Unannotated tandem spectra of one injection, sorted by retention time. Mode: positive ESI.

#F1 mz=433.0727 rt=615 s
98.9839 -> I=999 | 165.0542 -> I=318 | 204.0628 -> I=296 | 210.9494 -> I=121 | 247.0707 -> I=300 | 269.0530 -> I=131 | 331.1642 -> I=177 | 348.9789 -> I=179 | 353.1460 -> I=166 | 405.1611 -> I=141

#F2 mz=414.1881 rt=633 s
63.9782 -> I=109 | 93.8862 -> I=67 | 96.9922 -> I=999 | 128.9820 -> I=82 | 132.8874 -> I=61 | 166.0624 -> I=88 | 181.0867 -> I=65 | 298.1042 -> I=90 | 324.3226 -> I=98 | 325.3283 -> I=367

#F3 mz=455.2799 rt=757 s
61.0461 -> I=17 | 89.0591 -> I=26 | 101.0709 -> I=18 | 109.0258 -> I=62 | 158.0001 -> I=21 | 159.0083 -> I=999 | 261.9425 -> I=18 | 319.2595 -> I=84 | 369.2428 -> I=712 | 455.2777 -> I=867

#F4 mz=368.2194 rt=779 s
96.9216 -> I=41 | 96.9923 -> I=999 | 109.9998 -> I=41 | 128.9820 -> I=37 | 166.0623 -> I=222 | 181.0858 -> I=161 | 196.0730 -> I=48 | 210.0889 -> I=197 | 210.1101 -> I=380 | 232.0917 -> I=304

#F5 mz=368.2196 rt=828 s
58.9937 -> I=32 | 63.9833 -> I=61 | 96.9923 -> I=999 | 110.0004 -> I=33 | 166.0626 -> I=165 | 181.0862 -> I=148 | 196.0729 -> I=40 | 210.0888 -> I=163 | 210.1098 -> I=278 | 232.0916 -> I=323

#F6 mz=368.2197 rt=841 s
63.9828 -> I=37 | 63.9859 -> I=60 | 89.0031 -> I=31 | 96.9923 -> I=999 | 128.9825 -> I=72 | 166.0628 -> I=218 | 181.0860 -> I=181 | 210.0892 -> I=191 | 210.1101 -> I=202 | 232.0914 -> I=269

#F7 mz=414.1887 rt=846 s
57.0699 -> I=140 | 90.9767 -> I=159 | 96.9923 -> I=999 | 278.0906 -> I=159 | 302.1451 -> I=317

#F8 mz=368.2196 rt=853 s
63.9852 -> I=71 | 96.9923 -> I=999 | 128.9821 -> I=60 | 140.0110 -> I=35 | 166.0627 -> I=198 | 181.0865 -> I=140 | 196.0736 -> I=49 | 210.0890 -> I=213 | 210.1101 -> I=206 | 232.0921 -> I=207

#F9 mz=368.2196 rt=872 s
63.9855 -> I=72 | 96.9923 -> I=999 | 109.9998 -> I=49 | 128.9816 -> I=62 | 166.0626 -> I=155 | 181.0861 -> I=130 | 196.0728 -> I=37 | 210.0889 -> I=224 | 210.1101 -> I=188 | 232.0919 -> I=221

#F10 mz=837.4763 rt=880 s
198.9644 -> I=14 | 270.9855 -> I=91 | 286.9806 -> I=9 | 288.9960 -> I=19 | 299.1949 -> I=29 | 301.2108 -> I=21 | 329.0271 -> I=115 | 581.2354 -> I=213 | 583.2510 -> I=341 | 837.4749 -> I=999

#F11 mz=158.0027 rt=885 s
78.9968 -> I=47 | 95.0853 -> I=24 | 97.0074 -> I=288 | 102.0912 -> I=30 | 106.9917 -> I=250 | 125.0023 -> I=999 | 129.9785 -> I=34 | 130.0075 -> I=14 | 147.9893 -> I=24 | 148.0182 -> I=44

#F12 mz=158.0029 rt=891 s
78.9968 -> I=51 | 95.0853 -> I=17 | 97.0074 -> I=279 | 102.0911 -> I=16 | 106.9917 -> I=240 | 125.0023 -> I=999 | 129.9786 -> I=13 | 130.0078 -> I=11 | 148.0182 -> I=37 | 158.0026 -> I=11

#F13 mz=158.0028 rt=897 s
78.9969 -> I=44 | 97.0074 -> I=271 | 102.0912 -> I=17 | 106.9918 -> I=240 | 125.0023 -> I=999 | 130.0074 -> I=12 | 148.0183 -> I=39

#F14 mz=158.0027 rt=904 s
78.9968 -> I=50 | 97.0075 -> I=281 | 106.9918 -> I=224 | 125.0023 -> I=999 | 130.0078 -> I=11 | 148.0183 -> I=31 | 158.0031 -> I=10

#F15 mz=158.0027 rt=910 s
78.9968 -> I=44 | 97.0074 -> I=263 | 106.9917 -> I=253 | 125.0023 -> I=999 | 148.0182 -> I=39 | 158.0030 -> I=12

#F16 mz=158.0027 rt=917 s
53.9392 -> I=10 | 78.9968 -> I=49 | 97.0075 -> I=291 | 102.0913 -> I=12 | 106.9918 -> I=232 | 120.0233 -> I=12 | 125.0023 -> I=999 | 129.9787 -> I=10 | 130.0078 -> I=10 | 148.0182 -> I=33

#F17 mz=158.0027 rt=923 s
53.9392 -> I=14 | 78.9969 -> I=50 | 97.0074 -> I=284 | 106.9918 -> I=230 | 125.0023 -> I=999 | 148.0184 -> I=35

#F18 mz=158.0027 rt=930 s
53.9392 -> I=15 | 78.9968 -> I=48 | 95.0489 -> I=12 | 97.0074 -> I=268 | 106.9917 -> I=226 | 111.9679 -> I=12 | 120.0236 -> I=11 | 125.0023 -> I=999 | 148.0181 -> I=30

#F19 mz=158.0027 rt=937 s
53.9392 -> I=16 | 78.9969 -> I=53 | 97.0074 -> I=273 | 102.0912 -> I=11 | 106.9917 -> I=241 | 111.9680 -> I=11 | 125.0023 -> I=999 | 130.0076 -> I=12 | 148.0183 -> I=29 | 152.9971 -> I=12

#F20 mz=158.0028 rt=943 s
53.9394 -> I=28 | 78.9969 -> I=49 | 97.0074 -> I=293 | 102.0912 -> I=16 | 106.9918 -> I=232 | 125.0023 -> I=999 | 127.9589 -> I=11 | 129.9788 -> I=13 | 145.9693 -> I=13 | 148.0184 -> I=27

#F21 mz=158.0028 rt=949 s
53.9393 -> I=35 | 78.9969 -> I=43 | 97.0075 -> I=286 | 106.9918 -> I=228 | 111.9684 -> I=14 | 123.9654 -> I=13 | 125.0024 -> I=999 | 127.9585 -> I=17 | 145.9693 -> I=15 | 148.0184 -> I=25

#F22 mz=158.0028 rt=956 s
53.9394 -> I=27 | 78.9968 -> I=41 | 97.0074 -> I=295 | 102.0910 -> I=17 | 106.9918 -> I=237 | 125.0023 -> I=999 | 127.9590 -> I=13 | 130.0077 -> I=13 | 145.9693 -> I=19 | 148.0183 -> I=25

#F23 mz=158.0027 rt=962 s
53.9393 -> I=36 | 78.9969 -> I=53 | 97.0074 -> I=271 | 102.0909 -> I=16 | 106.9917 -> I=223 | 125.0023 -> I=999 | 144.9660 -> I=15 | 145.9690 -> I=22 | 148.0182 -> I=23 | 151.9603 -> I=18

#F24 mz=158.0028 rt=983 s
53.9393 -> I=41 | 78.9968 -> I=37 | 88.9522 -> I=18 | 97.0075 -> I=291 | 106.9918 -> I=224 | 125.0023 -> I=999 | 127.9586 -> I=21 | 145.9692 -> I=24 | 148.0182 -> I=23 | 151.9604 -> I=16

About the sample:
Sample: method: laboratory 16; run type: blank
Project: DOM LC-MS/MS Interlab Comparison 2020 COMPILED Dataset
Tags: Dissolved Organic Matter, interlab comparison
